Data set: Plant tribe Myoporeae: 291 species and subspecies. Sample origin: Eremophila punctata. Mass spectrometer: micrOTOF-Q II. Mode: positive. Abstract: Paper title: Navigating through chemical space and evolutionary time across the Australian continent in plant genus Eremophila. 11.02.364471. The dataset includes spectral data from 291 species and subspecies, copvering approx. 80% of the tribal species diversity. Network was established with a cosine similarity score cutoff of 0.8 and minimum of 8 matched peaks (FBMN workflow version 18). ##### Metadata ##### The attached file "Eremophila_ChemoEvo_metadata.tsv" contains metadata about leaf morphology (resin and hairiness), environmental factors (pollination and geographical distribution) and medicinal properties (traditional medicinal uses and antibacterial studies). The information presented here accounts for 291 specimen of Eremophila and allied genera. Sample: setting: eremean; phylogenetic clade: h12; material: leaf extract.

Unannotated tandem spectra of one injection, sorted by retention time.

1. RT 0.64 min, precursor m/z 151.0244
1. 66.0200 31
2. 67.0204 6
3. 68.0139 6
4. 68.9818 100
5. 69.9825 14
6. 70.9787 9
7. 77.0397 3
8. 82.0132 32
9. 83.0128 5
10. 84.0096 5
11. 86.9918 21
12. 96.9875 8
13. 98.0135 3
14. 100.0231 6
15. 105.0043 4
16. 110.0075 49
17. 111.0090 10
18. 112.0055 8
19. 128.0188 31
20. 129.0181 3
21. 130.0137 4

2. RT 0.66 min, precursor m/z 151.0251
1. 66.0192 23
2. 67.0198 6
3. 67.0441 2
4. 68.0161 4
5. 68.9818 100
6. 69.9823 16
7. 70.9791 12
8. 82.0134 21
9. 83.0153 2
10. 84.0165 4
11. 86.9920 28
12. 87.9939 4
13. 88.9896 5
14. 96.9875 12
15. 97.9886 2
16. 98.9889 2
17. 100.0237 4
18. 110.0087 52
19. 111.0099 12
20. 112.0022 2
21. 128.0172 26
22. 129.0204 4
23. 130.0190 2
24. 146.0307 3

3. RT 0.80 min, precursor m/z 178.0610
1. 68.0476 23
2. 69.0364 4
3. 74.0233 80
4. 86.0577 11
5. 96.0438 100
6. 97.0276 26
7. 114.0549 77
8. 115.0568 5
9. 132.0704 7

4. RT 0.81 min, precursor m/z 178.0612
1. 59.0509 1
2. 68.0494 27
3. 69.0332 3
4. 74.0231 58
5. 74.0569 1
6. 75.0236 1
7. 78.0326 4
8. 85.8643 1
9. 86.0589 7
10. 87.0435 1
11. 96.0444 100
12. 97.0277 30
13. 98.0312 3
14. 114.0549 77
15. 115.0572 4
16. 132.0659 8
17. 143.0318 1

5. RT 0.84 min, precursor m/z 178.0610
1. 68.0491 19
2. 69.0323 3
3. 74.0232 55
4. 75.0266 1
5. 78.0333 3
6. 86.0601 7
7. 87.0429 2
8. 96.0443 100
9. 97.0287 32
10. 98.0317 1
11. 114.0552 75
12. 115.0573 4
13. 132.0648 4
14. 142.0506 1

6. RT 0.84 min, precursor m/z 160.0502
1. 68.0493 13
2. 70.0651 14
3. 74.0228 29
4. 96.0457 37
5. 96.0885 7
6. 97.0475 6
7. 98.0967 100
8. 99.0233 5
9. 99.0998 16

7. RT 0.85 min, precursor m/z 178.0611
1. 59.0496 1
2. 68.0492 21
3. 69.0336 2
4. 74.0233 52
5. 78.0337 4
6. 86.0595 7
7. 87.0422 1
8. 96.0445 100
9. 97.0287 32
10. 98.0306 2
11. 114.0544 82
12. 115.0557 6
13. 132.0658 4

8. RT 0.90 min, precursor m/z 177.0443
1. 67.0637 2
2. 68.0484 28
3. 69.0317 3
4. 69.0509 2
5. 74.0239 51
6. 75.0300 3
7. 77.0381 3
8. 78.0375 4
9. 79.0535 2
10. 83.0482 2
11. 86.0593 7
12. 87.0428 4
13. 91.0539 7
14. 93.0709 4
15. 96.0446 100
16. 97.0277 24
17. 99.0319 2
18. 105.0709 5
19. 114.0547 63
20. 115.0577 5
21. 121.0648 4
22. 132.0636 4
23. 134.0398 2
24. 144.0748 2
25. 149.0728 3
26. 160.1082 3

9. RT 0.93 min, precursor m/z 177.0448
1. 68.0505 22
2. 69.0334 2
3. 74.0232 48
4. 77.0384 8
5. 83.0548 4
6. 86.0598 8
7. 87.0506 4
8. 89.0253 2
9. 89.0412 4
10. 91.0563 3
11. 93.0673 7
12. 94.0838 3
13. 96.0443 100
14. 97.0280 31
15. 97.0670 5
16. 98.0287 3
17. 103.0564 4
18. 106.0367 3
19. 109.1220 3
20. 114.0559 68
21. 115.0601 5
22. 117.0318 3
23. 131.0431 4
24. 132.0642 7
25. 149.0567 3
26. 160.1125 3

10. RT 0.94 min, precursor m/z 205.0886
1. 91.0539 7
2. 115.0545 9
3. 117.0687 12
4. 118.0661 48
5. 119.0621 6
6. 130.0619 10
7. 131.0738 6
8. 132.0776 17
9. 142.0645 9
10. 143.0715 21
11. 144.0794 25
12. 145.0846 16
13. 146.0601 100
14. 147.0630 9
15. 159.0885 18
16. 160.1080 5
17. 170.0597 9
18. 188.0725 9
19. 188.1134 9

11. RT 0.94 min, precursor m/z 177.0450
1. 68.0505 24
2. 69.0347 4
3. 69.0653 4
4. 70.0630 3
5. 74.0231 55
6. 77.0393 8
7. 86.0602 6
8. 91.0534 5
9. 93.0699 5
10. 96.0433 100
11. 97.0277 34
12. 103.0502 4
13. 105.0440 3
14. 105.0654 3
15. 114.0555 61
16. 115.0607 4
17. 117.0451 3
18. 132.0629 3
19. 149.0590 3
20. 150.0721 3
21. 159.0367 3

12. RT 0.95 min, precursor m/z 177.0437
1. 59.0633 3
2. 68.0493 23
3. 69.0347 6
4. 74.0229 64
5. 77.0408 6
6. 78.0362 6
7. 83.0504 4
8. 86.0582 12
9. 89.0388 7
10. 91.0527 11
11. 93.0693 6
12. 96.0443 100
13. 97.0273 46
14. 101.0559 4
15. 105.0689 4
16. 114.0548 70
17. 115.0588 6
18. 117.0307 4
19. 121.0641 4
20. 144.0796 4

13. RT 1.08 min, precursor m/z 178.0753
1. 67.0087 4
2. 68.0490 22
3. 69.0320 4
4. 70.0696 3
5. 74.0241 48
6. 78.0355 4
7. 86.0623 7
8. 96.0440 100
9. 97.0288 31
10. 114.0554 78
11. 115.0545 4

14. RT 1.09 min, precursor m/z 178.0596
1. 68.0495 22
2. 69.0359 4
3. 74.0226 51
4. 78.0321 9
5. 86.0591 7
6. 93.0784 3
7. 96.0445 100
8. 97.0303 21
9. 114.0556 59
10. 115.0646 5
11. 132.0636 3

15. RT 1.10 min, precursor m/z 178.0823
1. 59.0459 4
2. 68.0487 10
3. 74.0221 52
4. 77.0374 5
5. 78.0314 4
6. 86.0586 14
7. 96.0454 100
8. 97.0320 19
9. 106.0654 3
10. 114.0553 72
11. 115.0608 5

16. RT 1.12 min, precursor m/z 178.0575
1. 68.0495 23
2. 74.0235 41
3. 86.0646 6
4. 96.0450 100
5. 97.0292 38
6. 114.0550 83
7. 115.0566 11
8. 132.0630 7
9. 159.1029 5

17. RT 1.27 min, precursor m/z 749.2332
1. 149.0580 9
2. 167.0738 11
3. 177.0579 15
4. 178.0695 6
5. 195.0658 100
6. 196.0716 22
7. 213.0754 83
8. 214.0764 11
9. 375.1278 5
10. 375.1809 5
11. 705.6904 5

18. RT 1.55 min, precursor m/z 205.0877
1. 74.0235 5
2. 91.0551 10
3. 105.0681 5
4. 115.0528 11
5. 117.0623 10
6. 118.0663 100
7. 119.0755 5
8. 127.0758 7
9. 128.0589 4
10. 130.0689 9
11. 132.0429 6
12. 132.0787 12
13. 142.0631 12
14. 143.0723 25
15. 144.0799 32
16. 146.0618 92
17. 147.0636 8
18. 159.0916 12
19. 170.0596 22
20. 188.0709 8

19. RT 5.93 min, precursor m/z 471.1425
1. 71.0495 23
2. 75.0421 2
3. 83.0495 2
4. 85.0283 44
5. 86.0344 3
6. 97.0271 2
7. 101.0818 2
8. 111.0443 2
9. 127.0377 2
10. 129.0543 23
11. 130.0605 3
12. 131.0503 2
13. 147.0681 5
14. 163.0385 100
15. 164.0406 12
16. 165.0490 4
17. 177.0530 7
18. 181.0663 4
19. 195.0645 2
20. 200.1115 2
21. 245.0806 3
22. 307.0834 3
23. 325.0889 16
24. 326.1116 3
25. 339.1042 2

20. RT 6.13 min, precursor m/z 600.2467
1. 71.0449 4
2. 160.0878 5
3. 237.1032 4
4. 249.1120 100
5. 250.1159 14
6. 251.1239 4
7. 267.1217 12
8. 281.0564 5

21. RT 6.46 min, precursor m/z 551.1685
1. 127.0330 2
2. 145.0312 5
3. 177.0545 100
4. 178.0600 13
5. 179.0680 3
6. 195.0670 5
7. 321.0957 8
8. 322.1046 2
9. 339.1041 16
10. 340.1038 3
11. 340.1450 3
12. 340.1938 2
13. 351.2041 2
14. 353.1042 2

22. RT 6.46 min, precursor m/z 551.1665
1. 109.0325 2
2. 145.0318 2
3. 163.0460 2
4. 177.0550 100
5. 178.0581 12
6. 179.0598 2
7. 195.0667 5
8. 241.1485 2
9. 308.1779 2
10. 321.0983 6
11. 339.1058 12
12. 340.1100 5
13. 345.2189 2
14. 370.1784 2

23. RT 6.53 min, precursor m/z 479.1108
1. 69.0326 3
2. 81.0338 3
3. 85.0264 15
4. 97.0251 4
5. 127.0392 9
6. 145.0493 6
7. 163.0369 3
8. 269.0992 4
9. 317.0645 100
10. 317.2198 3
11. 318.0711 18
12. 319.0923 6
13. 434.2341 3

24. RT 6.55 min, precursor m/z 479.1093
1. 85.0282 11
2. 86.0408 2
3. 91.0480 3
4. 93.0805 2
5. 97.0283 4
6. 99.0426 2
7. 127.0400 3
8. 145.0488 4
9. 191.0846 2
10. 249.1442 2
11. 287.2706 2
12. 317.0657 100
13. 317.2505 3
14. 318.0667 11
15. 319.0731 2
16. 325.0925 3

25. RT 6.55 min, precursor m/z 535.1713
1. 177.0564 100
2. 178.0594 15
3. 179.0717 13
4. 243.1554 5
5. 299.2164 5
6. 309.0912 7
7. 321.1025 9
8. 339.0982 20
9. 355.1058 6

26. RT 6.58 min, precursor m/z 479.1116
1. 61.0282 2
2. 69.0326 2
3. 85.0296 12
4. 87.0466 2
5. 97.0293 6
6. 127.0384 5
7. 145.0488 5
8. 317.0636 100
9. 318.0712 20
10. 319.0665 2

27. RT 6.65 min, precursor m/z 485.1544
1. 71.0481 18
2. 85.0275 30
3. 111.0768 6
4. 129.0556 22
5. 145.0260 8
6. 147.0613 5
7. 177.0541 100
8. 178.0563 9
9. 195.0637 7
10. 201.1531 7
11. 231.0429 5
12. 287.1255 5
13. 329.1484 7
14. 339.1116 19

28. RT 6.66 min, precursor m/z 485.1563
1. 71.0502 20
2. 85.0270 37
3. 97.0254 4
4. 111.0400 5
5. 129.0531 17
6. 145.0282 7
7. 147.0678 5
8. 177.0536 100
9. 178.0574 13
10. 179.0687 5
11. 195.0632 3
12. 243.2091 4
13. 305.1018 4
14. 321.0872 4
15. 339.0987 14

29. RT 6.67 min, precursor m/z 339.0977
1. 64.9277 1
2. 69.0331 2
3. 79.0633 2
4. 81.0344 4
5. 82.0372 1
6. 85.0310 1
7. 95.0862 2
8. 97.0310 6
9. 99.0445 3
10. 105.0689 1
11. 117.0319 2
12. 119.0852 3
13. 120.1112 2
14. 127.0810 1
15. 133.1008 2
16. 145.0282 29
17. 146.0369 2
18. 149.0612 3
19. 153.0953 2
20. 161.0885 2
21. 162.1063 2
22. 163.1355 2
23. 167.0949 1
24. 177.0546 100
25. 177.1297 2
26. 178.0551 11
27. 178.0887 2
28. 189.1331 2
29. 195.0607 1
30. 215.1456 2
31. 277.1097 2
32. 321.0935 1
33. 339.1008 2

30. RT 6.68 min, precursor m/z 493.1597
1. 127.0393 4
2. 145.0332 5
3. 163.0432 4
4. 177.0547 100
5. 178.0587 15
6. 195.0590 4
7. 295.2267 4
8. 313.1923 4
9. 339.1090 36
10. 340.1166 7

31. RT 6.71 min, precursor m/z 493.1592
1. 85.0288 2
2. 97.0270 5
3. 117.0534 2
4. 145.0289 5
5. 159.0759 3
6. 177.0543 100
7. 178.0557 11
8. 195.0654 3
9. 225.1149 3
10. 279.0820 2
11. 339.1128 15
12. 339.2060 3
13. 340.1140 6

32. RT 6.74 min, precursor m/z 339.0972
1. 69.0327 3
2. 81.0330 3
3. 85.0303 2
4. 89.0439 1
5. 97.0317 5
6. 99.0432 2
7. 109.0249 1
8. 117.0319 3
9. 127.0353 1
10. 135.0400 1
11. 145.0289 34
12. 146.0309 3
13. 149.0617 5
14. 151.0399 1
15. 164.1240 1
16. 177.0551 100
17. 178.0571 14
18. 179.0583 3
19. 179.1133 1
20. 193.0917 1
21. 193.1601 1
22. 195.0667 2
23. 206.1244 1
24. 219.0971 2
25. 273.1399 1
26. 291.0940 1
27. 320.1193 1
28. 339.0927 1

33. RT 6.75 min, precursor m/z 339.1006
1. 69.0346 2
2. 85.0288 3
3. 97.0273 7
4. 99.0412 2
5. 109.0270 1
6. 117.0365 4
7. 137.0611 1
8. 141.1051 1
9. 145.0294 30
10. 146.0321 3
11. 149.0596 2
12. 169.0744 1
13. 177.0541 100
14. 178.0590 10
15. 195.0598 2

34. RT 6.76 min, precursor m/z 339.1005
1. 69.0316 4
2. 81.0328 1
3. 85.0267 2
4. 89.0364 2
5. 93.0746 2
6. 97.0303 5
7. 98.0302 1
8. 99.0421 1
9. 101.0213 2
10. 109.0631 1
11. 117.0372 3
12. 123.0819 1
13. 140.0746 1
14. 145.0293 30
15. 146.0330 6
16. 149.0573 4
17. 150.0601 1
18. 158.0976 1
19. 177.0552 100
20. 178.0589 11
21. 195.0693 1
22. 195.1335 1
23. 196.0866 1
24. 251.1069 1
25. 276.0591 1
26. 279.0927 2
27. 321.0902 1

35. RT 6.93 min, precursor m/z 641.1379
1. 177.0546 33
2. 178.0719 6
3. 219.1006 7
4. 221.1155 8
5. 303.0506 100
6. 304.0533 18
7. 305.0590 5
8. 316.1930 4
9. 381.1477 4
10. 641.1452 6

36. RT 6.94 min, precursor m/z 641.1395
1. 145.0248 2
2. 164.0809 3
3. 177.0558 22
4. 178.0558 3
5. 191.1822 3
6. 247.0908 2
7. 283.1393 2
8. 303.0503 100
9. 304.0564 15
10. 305.0602 4
11. 321.1026 3
12. 339.1100 6

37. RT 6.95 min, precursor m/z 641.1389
1. 145.0327 2
2. 177.0549 30
3. 178.0621 2
4. 216.2182 2
5. 219.1058 2
6. 303.0493 100
7. 304.0536 16
8. 305.0653 4
9. 339.1032 5

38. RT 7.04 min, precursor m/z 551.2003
1. 146.0330 5
2. 163.0406 100
3. 163.0990 4
4. 164.0464 12
5. 177.0531 5
6. 181.0466 5
7. 257.1106 4
8. 325.0912 34
9. 499.2594 5
10. 536.3431 4

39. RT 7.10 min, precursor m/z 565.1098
1. 85.0263 14
2. 105.0197 8
3. 109.0286 14
4. 127.0392 26
5. 145.0411 6
6. 159.0247 14
7. 177.0490 14
8. 177.0971 5
9. 231.0430 7
10. 317.0615 100
11. 318.0641 31
12. 319.0660 7
13. 355.1535 6
14. 444.4625 7
15. 468.1682 5

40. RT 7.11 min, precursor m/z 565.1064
1. 85.0317 9
2. 95.0449 4
3. 105.0232 5
4. 109.0252 7
5. 117.0636 5
6. 127.0414 12
7. 145.0461 8
8. 159.0296 7
9. 177.0547 12
10. 203.0784 5
11. 277.0941 5
12. 303.1102 5
13. 317.0659 100
14. 318.0682 24
15. 319.0659 6
16. 327.1737 4
17. 337.1841 5
18. 339.1090 5
